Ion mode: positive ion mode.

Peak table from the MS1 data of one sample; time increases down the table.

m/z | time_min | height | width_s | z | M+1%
245.993 | 18.91 | 6.8e5 | 57 | - | -
199.996 | 18.91 | 4.6e5 | 22 | - | -
200.996 | 18.91 | 3.6e5 | 25 | - | -
237.938 | 18.91 | 3.5e5 | 142 | - | -
184.961 | 18.91 | 2.7e5 | 16 | - | -
209.660 | 18.91 | 1.9e5 | 41 | - | -
181.996 | 18.91 | 1.8e5 | 28 | - | -
269.247 | 18.91 | 1.5e5 | 19 | - | -
204.967 | 18.97 | 8.3e5 | 44 | - | -
225.987 | 18.97 | 5.9e5 | 50 | - | -
255.159 | 18.97 | 5.3e5 | 13 | - | -
207.159 | 18.97 | 5.0e5 | 28 | - | -
273.167 | 18.97 | 4.9e5 | 66 | - | -
211.004 | 18.97 | 3.7e5 | 22 | - | -
186.058 | 18.97 | 2.6e5 | 63 | - | -
239.225 | 18.97 | 2.6e5 | 57 | - | -
223.012 | 18.97 | 2.4e5 | 28 | - | -
321.894 | 18.97 | 2.4e5 | 47 | - | -
349.179 | 18.97 | 2.2e5 | 32 | - | -
254.949 | 19.02 | 1.2e6 | 32 | - | -
201.976 | 19.02 | 6.3e5 | 38 | - | -
224.186 | 19.02 | 4.1e5 | 32 | - | -
202.078 | 19.02 | 2.1e5 | 32 | - | -
271.188 | 19.02 | 1.8e5 | 19 | - | -
259.151 | 19.02 | 1.8e5 | 88 | - | -
113.964 | 19.02 | 1.2e5 | 19 | - | -
145.436 | 19.07 | 1.2e6 | 16 | - | -
223.988 | 19.07 | 4.7e5 | 32 | - | -
217.998 | 19.07 | 3.3e5 | 44 | - | -
172.976 | 19.07 | 2.5e5 | 91 | - | -
275.970 | 19.07 | 2.4e5 | 117 | - | -
269.211 | 19.07 | 2.2e5 | 38 | - | -
145.437 | 19.12 | 8.3e5 | 16 | - | -
184.961 | 19.12 | 3.4e5 | 22 | - | -
234.943 | 19.12 | 3.0e5 | 16 | - | -
235.980 | 19.12 | 1.9e5 | 32 | - | -
331.885 | 19.18 | 6.1e5 | 38 | - | -
226.012 | 19.18 | 5.9e5 | 16 | - | -
189.980 | 19.18 | 5.2e5 | 41 | - | -
257.968 | 19.18 | 3.8e5 | 120 | - | -
113.992 | 19.18 | 3.7e5 | 280 | - | -
251.185 | 19.18 | 3.6e5 | 145 | - | -
283.263 | 19.23 | 3.4e5 | 158 | - | -
331.209 | 19.23 | 2.8e5 | 25 | - | -
261.052 | 19.28 | 6.6e5 | 13 | - | -
228.986 | 19.28 | 5.6e5 | 22 | - | -
272.258 | 19.28 | 2.7e5 | 25 | - | -
199.169 | 19.28 | 2.0e5 | 91 | - | -
177.055 | 19.33 | 1.2e6 | 9 | - | -
172.977 | 19.33 | 4.9e5 | 69 | - | -
190.050 | 19.33 | 4.6e5 | 13 | - | -
186.981 | 19.33 | 4.4e5 | 13 | - | -
195.993 | 19.33 | 4.3e5 | 32 | - | -
332.893 | 19.33 | 4.3e5 | 280 | - | -
200.996 | 19.33 | 4.2e5 | 38 | - | -
259.016 | 19.33 | 4.2e5 | 54 | - | -
118.470 | 19.33 | 2.3e5 | 47 | - | -
180.038 | 19.33 | 2.3e5 | 16 | - | -
419.087 | 19.39 | 3.0e5 | 25 | - | -
184.961 | 19.39 | 3.0e5 | 50 | - | -
199.996 | 19.39 | 2.5e5 | 47 | - | -
145.436 | 19.44 | 1.2e6 | 38 | - | -
223.096 | 19.44 | 1.0e6 | 16 | - | -
342.300 | 19.44 | 4.8e5 | 13 | - | -
181.014 | 19.44 | 2.4e5 | 50 | - | -
180.990 | 19.44 | 2.3e5 | 129 | - | -
234.034 | 19.44 | 2.0e5 | 47 | - | -
302.305 | 19.49 | 1.1e6 | 13 | - | -
770.434 | 19.49 | 1.1e6 | 9 | - | -
204.967 | 19.49 | 8.5e5 | 60 | - | -
171.993 | 19.49 | 3.2e5 | 54 | - | -
215.125 | 19.49 | 2.6e5 | 142 | - | -
207.017 | 19.49 | 1.7e5 | 44 | - | -
425.181 | 19.54 | 6.2e5 | 13 | - | -
186.981 | 19.54 | 5.0e5 | 13 | - | -
207.159 | 19.54 | 4.8e5 | 35 | - | -
278.965 | 19.54 | 2.1e5 | 32 | - | -
228.986 | 19.60 | 6.9e5 | 19 | - | -
232.967 | 19.60 | 3.5e5 | 60 | - | -
158.003 | 19.60 | 3.4e5 | 44 | - | -
223.064 | 19.60 | 3.0e5 | 54 | - | -
189.980 | 19.60 | 2.7e5 | 16 | - | -
154.990 | 19.65 | 7.3e5 | 44 | - | -
223.988 | 19.65 | 7.0e5 | 35 | - | -
309.937 | 19.65 | 5.4e5 | 110 | - | -
224.186 | 19.65 | 4.4e5 | 28 | - | -
209.154 | 19.65 | 2.6e5 | 22 | - | -
158.002 | 19.65 | 2.4e5 | 72 | - | -
213.148 | 19.65 | 2.3e5 | 28 | - | -
183.988 | 19.65 | 1.7e5 | 41 | - | -
303.884 | 19.70 | 7.8e5 | 32 | - | -
281.095 | 19.70 | 7.7e5 | 13 | - | -
283.095 | 19.70 | 6.0e5 | 16 | - | -
303.076 | 19.70 | 4.8e5 | 9 | - | -
196.017 | 19.70 | 4.0e5 | 35 | - | -
309.131 | 19.70 | 3.7e5 | 110 | - | -
234.943 | 19.70 | 3.2e5 | 69 | - | -
197.048 | 19.70 | 1.6e5 | 44 | - | -
184.986 | 19.75 | 1.0e6 | 25 | - | -
331.885 | 19.75 | 5.5e5 | 19 | - | -
